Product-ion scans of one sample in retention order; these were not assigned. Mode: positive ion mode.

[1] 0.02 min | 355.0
#m/z, Relative intensity
72.9, 16
179.0, 3
194.9, 1
222.8, 4
250.9, 8
266.9, 12
268.8, 5
318.8, 2
336.8, 2
354.9, 100

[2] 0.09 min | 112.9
#m/z, Relative intensity
55.7, 2
67.0, 2
71.8, 38
72.6, 3
72.9, 11
95.0, 2
113.0, 100

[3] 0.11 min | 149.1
#m/z, Relative intensity
71.7, 24
72.7, 45
89.8, 30
98.8, 17
112.9, 74
121.0, 14
130.9, 29
133.0, 6
149.0, 100

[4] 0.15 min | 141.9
#m/z, Relative intensity
55.7, 8
56.7, 11
72.8, 13
73.8, 8
97.9, 100
100.8, 6
105.9, 8
113.9, 12
115.0, 7
142.0, 18

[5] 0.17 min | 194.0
#m/z, Relative intensity
76.9, 5
107.0, 28
135.0, 13
157.9, 1
194.1, 100

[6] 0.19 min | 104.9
#m/z, Relative intensity
52.6, 2
60.8, 2
68.8, 4
70.8, 2
76.9, 45
78.9, 4
86.8, 7
102.9, 13
105.0, 100

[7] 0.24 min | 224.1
#m/z, Relative intensity
76.9, 17
90.9, 13
92.8, 3
166.0, 2
167.8, 2
192.0, 3
205.9, 3
208.1, 5
210.0, 2
224.1, 100

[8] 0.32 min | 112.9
#m/z, Relative intensity
71.8, 32
72.8, 11
83.9, 2
94.8, 3
113.0, 100

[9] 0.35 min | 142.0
#m/z, Relative intensity
55.7, 16
56.8, 16
71.8, 5
72.8, 23
73.8, 12
97.9, 100
105.9, 22
113.9, 6
114.9, 12
142.0, 29

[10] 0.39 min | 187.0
#m/z, Relative intensity
72.8, 9
87.9, 16
96.8, 16
128.9, 8
130.9, 70
132.8, 10
145.9, 20
150.9, 11
168.9, 16
187.1, 100

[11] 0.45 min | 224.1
#m/z, Relative intensity
72.8, 1
76.9, 13
78.8, 2
90.9, 12
119.0, 2
121.0, 2
191.9, 2
205.9, 2
208.0, 4
224.1, 100

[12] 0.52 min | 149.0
#m/z, Relative intensity
71.7, 25
72.8, 36
89.8, 12
99.0, 17
112.9, 100
121.0, 13
130.9, 37
149.0, 87

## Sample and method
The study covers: Phyllanthus emblica, Terminalia bellirica, Terminalia chebula
Acquired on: Sciex QTRAP 6500
Preparation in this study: Methanol extract of Triphala; LC-MS/MS on a Sciex QTRAP 6500 in positive mode with information-dependent acquisition (EMS-EPI).
Extract: methanol
Material: Triphala herbal formulation (dried fruit extract mixture)
Method: positive mode, IDA EMS-EPI, QTRAP 6500
Project: Global LC-MS/MS based metabolomic profiling of Triphala
Accession: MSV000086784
